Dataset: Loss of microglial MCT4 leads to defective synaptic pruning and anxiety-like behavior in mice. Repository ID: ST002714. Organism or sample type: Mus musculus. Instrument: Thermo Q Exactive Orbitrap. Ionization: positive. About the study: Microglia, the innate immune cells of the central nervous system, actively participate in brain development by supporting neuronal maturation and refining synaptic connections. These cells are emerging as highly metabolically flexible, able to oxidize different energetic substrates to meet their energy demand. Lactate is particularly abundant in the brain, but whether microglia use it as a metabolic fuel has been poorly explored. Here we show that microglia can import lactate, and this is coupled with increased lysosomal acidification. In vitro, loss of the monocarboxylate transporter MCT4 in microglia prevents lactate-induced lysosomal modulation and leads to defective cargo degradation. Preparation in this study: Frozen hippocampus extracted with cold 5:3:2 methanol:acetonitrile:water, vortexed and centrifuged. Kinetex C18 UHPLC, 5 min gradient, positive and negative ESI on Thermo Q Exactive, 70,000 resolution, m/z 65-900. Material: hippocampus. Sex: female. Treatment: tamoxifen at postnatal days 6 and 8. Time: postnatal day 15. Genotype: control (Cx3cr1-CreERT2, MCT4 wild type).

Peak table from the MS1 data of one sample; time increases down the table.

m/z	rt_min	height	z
103.955	3.18	2.6e4	-
86.097	3.18	2.3e4	-
74.097	3.18	2.1e4	-
84.057	3.18	1.5e4	-
111.020	3.18	1.5e4	-
780.555	3.18	1.4e4	-
114.091	3.18	1.1e4	-
89.841	3.18	6.4e3	-
367.336	3.18	5.3e3	-
330.337	3.18	5.1e3	-
685.436	3.18	5.1e3	1
100.076	3.18	4.9e3	-
110.522	3.18	4.3e3	-
370.217	3.18	4.2e3	-
105.039	3.18	3.4e3	-
89.953	3.18	3.1e3	-
254.190	3.18	2.6e3	-
84.911	3.18	2.5e3	-
138.058	3.19	4.8e3	-
114.055	3.19	3.4e3	-
884.544	3.19	2.7e3	-
397.325	3.19	2.3e3	-
110.020	3.20	5.3e4	-
385.347	3.20	4.6e3	-
224.989	3.20	3.1e3	-
144.989	3.22	5.2e3	-
101.071	3.23	5.6e5	-
118.086	3.23	2.1e4	-
138.058	3.23	5.4e3	-
172.153	3.23	4.0e3	-
90.055	3.23	3.9e3	-
224.128	3.23	2.6e3	-
125.084	3.23	2.6e3	-
146.981	3.24	4.9e5	-
365.321	3.24	1.8e4	1
144.976	3.24	9.6e3	-
821.529	3.24	9.6e3	-
290.847	3.24	8.2e3	-
354.319	3.24	6.6e3	-
800.546	3.24	6.6e3	-
120.048	3.24	5.7e3	-
849.561	3.24	5.7e3	-
847.544	3.24	4.3e3	-
510.784	3.24	4.1e3	-
494.810	3.24	3.6e3	-
842.568	3.24	3.1e3	-
526.758	3.24	3.1e3	-
87.399	3.24	3.1e3	-
90.177	3.24	2.9e3	-
358.835	3.24	2.7e3	-
667.607	3.24	2.6e3	-
130.087	3.24	2.6e3	-
89.729	3.24	2.4e3	-
480.309	3.24	2.4e3	-
113.071	3.25	1.1e5	1
140.082	3.25	7.1e4	-
85.040	3.25	4.5e4	-
122.925	3.25	3.0e4	-
84.057	3.25	1.3e4	-
83.058	3.25	1.3e4	-
110.060	3.25	7.1e3	-
117.066	3.25	6.2e3	-
206.886	3.25	5.6e3	-
229.137	3.25	3.7e3	-
94.053	3.25	3.2e3	-
83.068	3.25	2.6e3	-
120.081	3.25	2.4e3	-
112.063	3.25	2.3e3	-
69.045	3.25	1.6e5	-
71.061	3.25	1.6e4	-
95.060	3.25	1.5e4	-
106.951	3.25	9.8e3	-
105.039	3.25	5.4e3	-
116.071	3.25	2.5e3	-
81.045	3.26	1.5e5	-
100.063	3.26	6.2e4	-
99.055	3.26	6.1e4	-
72.068	3.26	2.5e4	-
179.093	3.26	1.9e4	-
120.056	3.26	6.3e3	-
148.087	3.26	5.9e3	-
134.071	3.26	3.3e3	-
107.060	3.26	3.3e3	-
149.083	3.26	2.8e3	-
126.066	3.26	2.3e3	-
368.353	3.27	2.8e3	-
153.139	3.29	1.9e5	-
74.071	3.29	1.1e5	-
104.107	3.29	1.0e5	1
84.044	3.29	7.0e4	-
122.925	3.29	3.7e4	-
79.990	3.29	3.2e4	-
102.091	3.29	1.9e4	-
152.022	3.29	8.8e3	-
124.923	3.29	8.0e3	-
94.065	3.29	6.1e3	-
155.155	3.29	5.0e3	-
292.846	3.29	2.3e3	-
112.051	3.29	2.2e3	-
146.981	3.30	6.6e5	-
284.295	3.30	5.6e4	1
103.955	3.30	4.4e4	-
132.077	3.30	4.3e4	1
798.541	3.30	3.4e4	1
86.097	3.30	3.0e4	-
105.954	3.30	2.1e4	-
820.526	3.30	1.7e4	1
274.873	3.30	1.5e4	-
136.022	3.30	1.4e4	-
372.233	3.30	1.3e4	1
359.241	3.30	1.1e4	-
258.900	3.30	1.0e4	-
848.557	3.30	1.0e4	-
242.926	3.30	8.5e3	-
846.541	3.30	7.6e3	-
217.105	3.30	7.6e3	-
375.215	3.30	7.2e3	-
206.886	3.30	6.2e3	-
173.079	3.30	6.2e3	-
176.092	3.30	5.8e3	-
88.112	3.30	5.6e3	-
256.152	3.30	5.3e3	-
872.540	3.30	4.5e3	-
89.841	3.30	4.5e3	-
426.822	3.30	4.3e3	-
89.507	3.30	4.3e3	-
103.006	3.30	4.2e3	-
866.530	3.30	3.8e3	-
151.123	3.30	3.7e3	-
90.176	3.30	2.9e3	-
821.588	3.30	2.9e3	-
342.862	3.30	2.7e3	-
148.097	3.30	2.5e3	-
89.393	3.30	2.5e3	-
310.311	3.31	4.8e4	1
770.511	3.31	1.9e4	1
756.553	3.31	1.6e4	-
796.526	3.31	8.2e3	-
786.507	3.31	7.0e3	-
567.555	3.31	4.0e3	-
81.617	3.31	2.4e3	-
81.045	3.31	1.4e5	-
100.063	3.31	7.9e4	-
140.082	3.31	5.4e4	-
85.040	3.31	5.2e4	-
99.055	3.31	4.6e4	-
179.093	3.31	2.1e4	-
71.061	3.31	1.4e4	-
98.071	3.31	1.1e4	-
85.076	3.31	1.1e4	-
97.076	3.31	8.6e3	-
117.066	3.31	7.3e3	-
87.092	3.31	3.6e3	-
94.053	3.31	3.3e3	-
139.087	3.31	2.3e3	-
114.066	3.32	1.1e5	1
385.179	3.32	2.7e3	-
345.205	3.33	4.9e3	-
90.977	3.34	8.4e4	-
84.044	3.34	5.0e4	-
566.551	3.34	1.2e4	-
797.085	3.34	4.0e3	-
548.541	3.34	2.5e3	-
140.082	3.35	3.9e4	-
89.506	3.35	2.4e3	-
383.331	3.36	9.0e3	1
146.981	3.37	5.4e5	-
153.139	3.37	1.6e5	-
344.201	3.37	1.6e4	-
588.533	3.38	6.1e3	1
85.048	3.38	4.1e3	-
544.338	3.38	3.7e3	-
567.554	3.38	3.7e3	-
336.326	3.40	1.3e4	-
136.048	3.40	3.6e3	-
89.841	3.40	2.6e3	-
770.062	3.40	2.5e3	-
146.981	3.41	6.8e5	-
153.139	3.41	1.7e5	-
103.955	3.41	4.4e4	-
144.976	3.41	1.1e4	-
847.545	3.41	2.5e3	-
89.507	3.42	3.6e3	-
81.045	3.42	1.5e5	-
113.071	3.42	1.2e5	1
100.063	3.42	7.3e4	1
85.040	3.42	6.9e4	-
99.055	3.42	5.2e4	-
140.082	3.42	5.2e4	-
179.093	3.42	1.7e4	-
71.061	3.42	1.6e4	-
98.071	3.42	1.2e4	-
85.076	3.42	9.8e3	-
117.066	3.42	6.6e3	-
75.055	3.42	4.1e3	-
792.493	3.42	4.0e3	1
284.295	3.42	3.4e3	-
170.097	3.43	3.9e5	-
69.045	3.43	2.3e5	-
104.107	3.43	2.0e5	1
90.977	3.43	1.3e5	1
84.045	3.43	6.3e4	-
483.076	3.43	5.2e4	1
467.102	3.43	3.3e4	1
356.201	3.43	1.5e4	1
88.112	3.43	1.1e4	-
108.081	3.43	9.5e3	-
152.022	3.43	9.1e3	-
854.568	3.43	8.4e3	1
342.337	3.43	8.2e3	-
147.978	3.43	7.4e3	-
851.558	3.43	5.7e3	1
813.523	3.43	4.4e3	-
787.509	3.43	4.1e3	-
90.065	3.43	3.8e3	-
344.263	3.43	3.5e3	-
445.121	3.43	3.4e3	-
122.547	3.43	3.4e3	-
89.393	3.43	3.3e3	-
83.168	3.43	2.7e3	-
167.118	3.43	2.7e3	-
326.887	3.43	2.5e3	-
410.849	3.43	2.5e3	-
135.003	3.43	2.4e3	-
406.330	3.43	2.4e3	-
112.087	3.43	2.2e3	-
111.039	3.45	2.6e3	-
123.965	3.48	2.4e3	-
144.995	3.48	2.2e3	-
69.045	3.48	2.3e5	-
84.064	3.48	7.5e4	1
84.044	3.48	6.9e4	-
80.948	3.48	6.7e4	-
84.057	3.48	1.3e4	-
89.507	3.48	3.6e3	-
101.074	3.48	2.7e3	-
153.139	3.49	2.2e5	-
242.284	3.49	1.0e4	1
242.926	3.49	5.6e3	-
118.123	3.49	3.2e3	-
89.617	3.49	3.1e3	-
230.140	3.49	2.4e3	-
772.580	3.49	2.3e3	-
170.097	3.50	4.2e5	-
69.045	3.50	2.6e5	-
103.955	3.50	8.2e4	-
105.954	3.50	3.5e4	-
344.280	3.50	2.6e4	1
798.542	3.50	2.4e4	-
145.980	3.50	1.8e4	-
788.522	3.50	1.2e4	1
274.873	3.50	1.1e4	-
146.975	3.50	9.5e3	-
84.619	3.50	7.3e3	-
155.155	3.50	5.9e3	-
812.521	3.50	5.5e3	-
840.525	3.50	4.9e3	-
324.244	3.50	4.9e3	-
117.110	3.50	4.3e3	-
90.065	3.50	3.9e3	-
89.841	3.50	3.6e3	-
121.966	3.50	3.3e3	-
817.055	3.50	2.8e3	1
89.393	3.50	2.8e3	-
610.185	3.50	2.3e3	-
218.920	3.52	2.6e3	-
153.139	3.53	2.0e5	-
104.107	3.53	1.4e5	-
74.071	3.53	8.1e4	-
84.044	3.53	8.0e4	-
80.948	3.53	6.0e4	-
106.046	3.53	5.9e4	-
122.925	3.53	5.7e4	-
74.097	3.53	5.3e4	-
79.990	3.53	4.4e4	-
86.097	3.53	3.9e4	-
106.951	3.53	1.7e4	-
121.975	3.53	1.2e4	-
124.923	3.53	9.2e3	-
190.912	3.53	8.9e3	-
304.285	3.53	7.3e3	-
88.112	3.53	7.2e3	-
94.065	3.53	7.2e3	-
174.938	3.53	5.5e3	-
81.988	3.53	5.3e3	-
156.042	3.53	4.9e3	-
276.871	3.53	4.2e3	-
105.047	3.53	3.7e3	-
130.098	3.53	2.9e3	-
179.064	3.53	2.9e3	-
342.861	3.53	2.8e3	-
292.845	3.53	2.3e3	-
384.348	3.53	2.3e3	-
113.071	3.53	9.7e4	-
288.290	3.53	7.1e3	-
125.084	3.53	2.4e3	-
81.045	3.54	1.3e5	-
100.063	3.54	6.2e4	-
85.040	3.54	5.7e4	-
99.055	3.54	4.1e4	-
140.082	3.54	4.0e4	-
95.060	3.54	1.6e4	-
179.093	3.54	1.5e4	-
98.071	3.54	1.1e4	-
71.061	3.54	1.0e4	-
97.076	3.54	8.1e3	-
85.076	3.54	7.9e3	-
120.056	3.54	5.6e3	-
87.055	3.54	3.2e3	-
144.991	3.55	4.6e3	-
413.266	3.55	3.5e3	-
898.554	3.55	2.5e3	-
112.051	3.55	2.2e3	-
358.835	3.55	2.2e3	-
358.217	3.56	3.7e5	1
371.316	3.56	1.1e4	-
90.065	3.56	3.7e3	-
89.617	3.56	2.7e3	-
393.298	3.57	7.1e4	1
84.064	3.57	4.9e4	-
409.272	3.57	4.8e3	-
144.989	3.58	1.1e4	-
784.074	3.58	3.0e3	-
366.374	3.59	2.4e3	-
74.097	3.60	5.4e4	-
110.020	3.60	4.1e4	-
74.060	3.60	2.3e4	-
83.058	3.60	1.2e4	-
290.847	3.60	8.7e3	-
310.311	3.60	3.4e3	-
110.522	3.60	3.3e3	-
358.207	3.60	3.1e3	-
89.507	3.61	2.3e3	-
85.040	3.62	1.3e4	-
100.063	3.62	1.1e4	-
99.055	3.62	7.7e3	-
146.981	3.64	5.4e5	-
153.139	3.64	1.7e5	-
140.082	3.64	2.2e4	-
179.093	3.64	1.6e4	-
74.071	3.65	7.3e4	-
87.062	3.65	5.1e3	-
152.022	3.65	4.9e3	-
90.065	3.65	4.4e3	-
132.048	3.65	3.3e3	-
381.316	3.65	2.4e3	-
90.177	3.65	2.3e3	-
381.330	3.65	2.2e3	-
69.045	3.65	1.8e5	-
84.057	3.65	1.1e4	-
370.217	3.65	6.9e3	1
442.796	3.65	3.5e3	-
244.264	3.65	2.3e3	-
358.835	3.65	2.3e3	-
114.066	3.67	7.7e4	1
643.588	3.67	2.5e3	-
702.215	3.68	4.6e3	-
704.213	3.68	3.8e3	-
707.169	3.68	3.7e3	-
290.848	3.69	8.2e3	-
100.063	3.69	7.4e3	-
85.040	3.69	6.4e3	-
375.215	3.69	6.2e3	-
110.522	3.69	4.8e3	-
81.988	3.69	3.6e3	-
146.981	3.70	6.4e5	-
122.925	3.70	3.5e4	-
79.990	3.70	2.5e4	-
799.545	3.70	1.3e4	-
274.873	3.70	1.2e4	-
848.558	3.70	9.6e3	1
844.526	3.70	7.5e3	-
821.529	3.70	7.2e3	-
206.886	3.70	7.2e3	-
190.912	3.70	7.1e3	-
124.923	3.70	5.5e3	-
354.319	3.70	5.2e3	-
426.823	3.70	3.9e3	-
354.286	3.70	3.4e3	-
510.784	3.70	3.1e3	-
89.841	3.70	2.9e3	-
198.128	3.70	2.7e3	-
118.123	3.70	2.6e3	-
254.191	3.70	2.5e3	-
105.042	3.70	8.1e5	-
80.948	3.70	4.9e4	-
87.062	3.70	5.4e3	-
610.185	3.70	2.7e3	-
338.342	3.71	7.4e4	1
140.082	3.71	2.3e4	-
179.093	3.71	1.7e4	-
120.056	3.71	6.1e3	-
148.087	3.71	4.7e3	-
342.337	3.71	4.5e3	-
176.056	3.75	2.7e3	-
785.086	3.75	2.4e3	-
820.526	3.76	2.5e4	1
799.545	3.76	2.1e4	1
848.556	3.76	1.3e4	-
771.575	3.76	1.1e4	-
